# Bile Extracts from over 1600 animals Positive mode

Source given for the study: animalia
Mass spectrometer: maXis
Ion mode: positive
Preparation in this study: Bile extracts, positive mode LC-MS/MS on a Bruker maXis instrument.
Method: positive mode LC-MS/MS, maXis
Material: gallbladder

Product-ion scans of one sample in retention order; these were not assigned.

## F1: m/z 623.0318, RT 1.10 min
289.9441	8
331.9507	13
333.9500	5
351.9567	10
353.9548	5
393.9697	27
413.9751	15
415.9729	16
455.9874	21
457.9795	6
475.9929	23
477.9892	40
478.9838	7
540.0067	100
541.0090	14
558.0165	31
559.0229	5
623.0317	92

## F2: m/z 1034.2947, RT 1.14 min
135.0085	4
299.0269	3
301.1461	10
413.2628	100
414.2671	16
415.2710	5
643.9625	4
654.4604	3
792.8303	3
824.9405	4
846.3741	4
880.0214	3

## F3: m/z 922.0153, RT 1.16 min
298.9865	3
326.9555	2
339.2248	3
347.0002	2
688.9313	2
691.0706	2
791.0037	3
922.0139	100

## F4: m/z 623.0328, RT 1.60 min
269.9373	5
287.9459	5
289.9409	7
331.9543	13
333.9495	5
351.9596	10
353.9551	5
393.9693	23
413.9749	15
415.9728	14
455.9897	16
457.9811	6
475.9948	22
477.9889	37
540.0060	100
541.0097	15
558.0184	30
623.0307	78

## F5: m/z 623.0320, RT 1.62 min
289.9442	10
290.9318	5
331.9530	13
349.9643	5
351.9592	10
393.9680	24
395.9684	5
413.9783	19
415.9712	17
455.9879	23
457.9866	6
475.9909	26
477.9876	43
478.9899	5
540.0057	100
541.0067	11
558.0170	38
623.0322	93

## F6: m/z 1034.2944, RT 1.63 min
301.0536	4
301.1464	10
321.2157	3
413.2112	16
413.2634	100
414.2210	10
414.2686	25
415.2665	6
442.7641	3
622.0356	4
644.0085	5

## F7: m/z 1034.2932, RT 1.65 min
171.0142	4
215.9745	5
262.9318	3
301.1126	7
301.1372	7
302.1503	3
413.2023	13
413.2602	100
414.2666	27
415.2458	3
643.9654	4

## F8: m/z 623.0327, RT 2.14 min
289.9429	7
331.9532	10
333.9493	5
351.9597	9
373.9665	4
393.9693	23
395.9685	5
413.9764	14
415.9725	13
455.9866	21
457.9811	8
475.9952	24
477.9900	39
478.9934	5
540.0052	100
541.0040	11
558.0161	34
623.0315	89

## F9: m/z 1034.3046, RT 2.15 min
301.1431	16
339.2375	3
413.0640	3
413.1712	7
413.2610	100
414.2719	35
415.2714	5
643.9783	7
644.0376	3
829.7577	3

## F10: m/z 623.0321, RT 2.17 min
269.9387	6
289.9408	6
331.9531	14
351.9609	11
352.9403	5
393.9688	23
395.9704	5
413.9770	15
415.9719	13
455.9869	21
457.9841	6
475.9931	23
477.9897	42
478.9891	5
540.0062	100
541.0099	14
558.0173	33
623.0311	92

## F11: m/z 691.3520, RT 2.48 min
157.0829	3
172.0007	3
189.0154	5
225.9861	3
226.0206	4
301.0715	100
301.1337	10
302.0780	13
303.0682	14
304.0688	3
319.0667	3
392.1216	3
401.0931	4
413.2653	37
414.2738	21
500.2840	3
622.0231	4
675.0959	3

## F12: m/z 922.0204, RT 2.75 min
226.0181	4
246.9852	3
274.1240	3
301.0757	22
302.0676	6
303.0578	5
320.0753	4
553.9284	3
570.0187	3
789.9693	3
790.0311	4
922.0132	100
